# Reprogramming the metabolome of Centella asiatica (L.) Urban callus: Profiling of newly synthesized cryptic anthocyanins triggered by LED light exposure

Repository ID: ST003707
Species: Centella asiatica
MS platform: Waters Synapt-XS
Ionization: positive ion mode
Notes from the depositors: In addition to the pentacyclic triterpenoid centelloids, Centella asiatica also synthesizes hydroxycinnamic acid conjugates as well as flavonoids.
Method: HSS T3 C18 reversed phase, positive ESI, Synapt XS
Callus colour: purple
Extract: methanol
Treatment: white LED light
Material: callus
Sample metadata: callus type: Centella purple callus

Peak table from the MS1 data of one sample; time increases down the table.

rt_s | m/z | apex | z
1098 | 158.018 | 1.8e2 | -
1098 | 354.319 | 2.1e2 | -
1098 | 223.947 | 2.1e2 | -
1098 | 264.982 | 2.1e2 | -
1099 | 171.166 | 3.0e2 | -
1100 | 264.976 | 2.6e2 | -
1100 | 163.012 | 2.2e2 | -
1100 | 223.948 | 2.7e2 | -
1100 | 191.012 | 4.4e2 | -
1100 | 171.164 | 2.9e2 | -
1102 | 264.978 | 2.3e2 | -
1103 | 187.143 | 2.8e2 | -
1104 | 280.117 | 2.2e2 | -
1106 | 280.121 | 2.6e2 | -
1106 | 185.003 | 1.9e2 | -
1109 | 158.017 | 3.6e2 | -
1109 | 280.118 | 2.3e2 | -
1109 | 354.317 | 2.3e2 | -
1109 | 223.948 | 1.9e2 | -
1110 | 171.165 | 3.0e2 | -
1111 | 183.002 | 1.9e2 | -
1112 | 185.001 | 1.8e2 | -
1113 | 185.006 | 2.0e2 | -
1115 | 280.120 | 3.1e2 | -
1115 | 158.015 | 2.3e2 | -
1115 | 187.145 | 1.9e2 | -
1116 | 354.311 | 2.0e2 | -
1116 | 279.183 | 1.8e2 | -
1117 | 183.001 | 2.4e2 | -
1118 | 158.975 | 5.1e2 | -
1119 | 280.121 | 2.3e2 | -
1123 | 158.017 | 2.8e2 | -
1124 | 191.011 | 2.3e2 | -
1125 | 280.122 | 3.1e2 | -
1126 | 224.147 | 2.0e2 | -
1126 | 171.164 | 3.5e2 | -
1126 | 183.001 | 2.3e2 | -
1127 | 191.008 | 2.0e2 | -
1131 | 183.000 | 1.9e2 | -
1131 | 280.119 | 3.2e2 | -
1131 | 185.005 | 2.2e2 | -
1133 | 158.015 | 1.9e2 | -
1134 | 187.143 | 2.2e2 | -
1136 | 171.164 | 2.7e2 | -
1136 | 279.188 | 1.9e2 | -
1137 | 171.164 | 2.7e2 | -
1138 | 280.122 | 2.4e2 | -
1138 | 224.148 | 1.8e2 | -
1138 | 280.119 | 2.6e2 | -
1139 | 183.002 | 2.3e2 | -
1141 | 171.161 | 2.0e2 | -
1141 | 186.973 | 2.1e2 | -
1141 | 176.986 | 2.1e2 | -
1142 | 280.123 | 2.6e2 | -
1142 | 185.001 | 2.1e2 | -
1142 | 280.116 | 1.9e2 | -
1144 | 158.017 | 1.9e2 | -
1144 | 158.972 | 2.9e2 | -
1144 | 224.148 | 1.8e2 | -
1145 | 171.166 | 2.4e2 | -
1146 | 186.971 | 2.0e2 | -
1146 | 187.142 | 2.2e2 | -
1148 | 280.123 | 2.8e2 | -
1149 | 187.144 | 2.6e2 | -
1150 | 185.002 | 2.9e2 | -
1150 | 280.120 | 2.9e2 | -
1152 | 224.146 | 1.9e2 | -
1153 | 176.988 | 2.0e2 | -
1156 | 224.148 | 2.9e2 | -
1156 | 279.180 | 1.8e2 | -
1157 | 280.119 | 4.0e2 | -
1159 | 187.143 | 2.9e2 | -
1160 | 280.123 | 2.4e2 | -
1162 | 200.007 | 1.8e2 | -
1162 | 280.129 | 1.9e2 | -
1163 | 279.183 | 2.1e2 | -
1166 | 200.007 | 2.3e2 | -
1166 | 176.988 | 2.2e2 | -
1167 | 187.142 | 1.9e2 | -
1168 | 186.971 | 2.0e2 | -
1170 | 171.163 | 2.6e2 | -
1170 | 280.118 | 2.3e2 | -
1173 | 280.122 | 3.1e2 | -
1174 | 185.003 | 2.6e2 | -
1174 | 186.972 | 1.9e2 | -
1174 | 279.184 | 1.8e2 | -
1175 | 224.143 | 1.8e2 | -
1176 | 171.164 | 2.6e2 | -
1176 | 200.006 | 1.8e2 | -
1179 | 171.165 | 2.8e2 | -
1179 | 224.148 | 2.6e2 | -
1179 | 176.988 | 2.4e2 | -
1180 | 200.006 | 1.9e2 | -
1184 | 171.163 | 2.6e2 | -
1186 | 187.142 | 2.1e2 | -
1187 | 171.166 | 1.9e2 | -
1188 | 224.150 | 2.3e2 | -
1188 | 280.122 | 2.3e2 | -
1189 | 279.184 | 2.2e2 | -
1189 | 280.118 | 2.0e2 | -
1190 | 171.164 | 2.8e2 | -
1190 | 186.971 | 2.5e2 | -
1192 | 176.988 | 1.9e2 | -
1194 | 280.120 | 2.2e2 | -
1195 | 224.147 | 2.9e2 | -
1196 | 185.003 | 2.3e2 | -
